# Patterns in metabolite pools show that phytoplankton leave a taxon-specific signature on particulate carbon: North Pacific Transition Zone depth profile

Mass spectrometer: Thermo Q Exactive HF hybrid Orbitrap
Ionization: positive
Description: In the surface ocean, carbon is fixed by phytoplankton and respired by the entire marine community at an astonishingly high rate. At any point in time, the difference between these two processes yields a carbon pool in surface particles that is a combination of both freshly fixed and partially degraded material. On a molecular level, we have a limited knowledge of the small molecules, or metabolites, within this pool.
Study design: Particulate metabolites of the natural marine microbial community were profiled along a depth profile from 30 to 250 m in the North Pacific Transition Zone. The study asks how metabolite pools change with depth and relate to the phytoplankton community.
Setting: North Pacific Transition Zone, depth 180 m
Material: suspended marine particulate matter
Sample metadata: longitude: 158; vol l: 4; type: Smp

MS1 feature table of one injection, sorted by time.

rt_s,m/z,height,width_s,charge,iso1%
949,172.097,2.5e4,139,-,-
953,167.123,3.9e4,24,-,-
954,827.947,4.8e4,61,-,-
957,277.199,3.9e4,193,-,-
958,221.897,5.5e4,214,-,-
958,157.074,2.4e4,48,-,-
962,482.965,8.9e4,82,-,-
962,166.050,3.2e4,382,-,-
962,714.950,2.9e4,57,-,-
963,313.143,4.2e4,188,-,-
963,599.955,2.9e4,74,-,-
965,832.902,2.4e4,40,-,-
966,292.048,2.5e4,69,-,-
975,222.149,2.5e4,151,-,-
976,213.094,6.4e4,24,-,-
976,158.081,2.6e4,175,-,-
978,147.113,2.6e4,92,-,-
979,127.070,2.7e4,339,-,-
979,183.161,2.5e4,25,-,-
982,105.034,4.0e4,655,-,-
982,285.030,3.1e4,200,-,-
983,168.596,5.2e4,17,-,-
983,128.118,2.7e4,125,-,-
983,154.086,2.5e4,17,-,-
983,132.066,2.4e4,122,-,-
984,308.091,2.7e4,10,-,-
989,602.915,6.3e4,79,-,-
989,716.847,5.2e4,91,-,-
989,169.097,2.7e4,120,-,-
992,721.802,3.6e4,72,-,-
992,717.909,4.6e4,69,-,-
994,486.859,8.7e4,105,-,-
994,487.921,5.9e4,103,-,-
996,601.853,5.9e4,93,-,-
998,136.076,3.0e4,434,-,-
1000,223.116,2.4e4,31,-,-
1008,606.809,3.9e4,88,-,-
1009,722.864,2.7e4,49,-,-
1009,297.003,3.0e4,106,-,-
1012,611.764,3.0e4,57,-,-
1015,532.841,2.7e4,41,-,-
1017,412.892,8.9e4,85,-,-
1017,607.870,4.1e4,61,-,-
1018,113.035,2.7e4,409,-,-
1019,166.015,6.0e4,141,-,-
1019,423.183,3.9e4,76,-,-
1019,537.796,3.1e4,62,-,-
1020,301.959,8.8e4,76,-,-
1020,285.964,6.4e4,113,-,-
1022,377.882,5.4e4,72,-,-
1023,170.068,9.6e4,16,-,-
1023,405.913,3.2e4,130,-,-
1024,372.927,6.6e4,102,-,-
1024,278.862,5.2e4,137,-,-
1024,234.134,2.6e4,133,-,-
1025,194.887,4.6e4,206,-,-
1025,240.906,4.5e4,80,-,-
1026,421.908,4.3e4,74,-,-
1026,236.985,2.7e4,145,-,-
1026,148.061,2.7e4,89,-,-
1026,338.924,1.6e5,137,-,-
1026,219.899,6.4e4,180,-,-
1026,213.094,6.3e4,28,-,-
1026,447.039,3.4e4,72,-,-
1026,582.953,2.6e4,110,-,-
1026,726.757,2.5e4,69,-,-
1026,369.991,2.5e4,17,-,-
1026,496.770,2.4e4,33,-,-
1029,400.992,2.6e4,27,-,-
1029,146.081,2.4e4,231,-,-
1030,257.933,1.6e5,140,-,-
1030,147.113,1.2e5,26,-,-
1030,492.876,3.6e4,83,-,-
1030,463.003,2.6e4,80,-,-
1031,182.009,5.7e4,112,-,-
1031,326.844,2.7e4,42,-,-
1032,371.865,5.4e4,86,-,-
1032,491.814,5.4e4,72,-,-
1033,382.837,1.1e5,62,-,-
1033,132.077,2.8e4,325,-,-
1034,174.113,2.5e4,26,-,-
1038,63.058,2.7e4,261,-,-
1040,593.925,3.0e4,59,-,-
1041,192.888,4.9e4,233,-,-
1041,502.787,3.4e4,58,-,-
1041,150.112,2.5e4,42,-,-
1041,473.976,7.5e4,73,-,-
1041,442.869,5.6e4,31,-,-
1041,444.867,4.8e4,32,-,-
1044,187.999,2.9e4,19,-,-
1044,122.097,2.6e4,302,-,-
1046,398.994,6.3e4,32,-,-
1048,207.018,7.6e4,90,-,-
1048,213.094,6.0e4,19,-,-
1048,123.965,2.8e4,62,-,-
1049,209.013,3.2e4,79,-,-
1049,376.820,2.8e4,106,-,-
1051,417.847,1.0e5,120,-,-
1051,284.197,3.0e4,191,-,-
1051,157.074,2.5e4,58,-,-
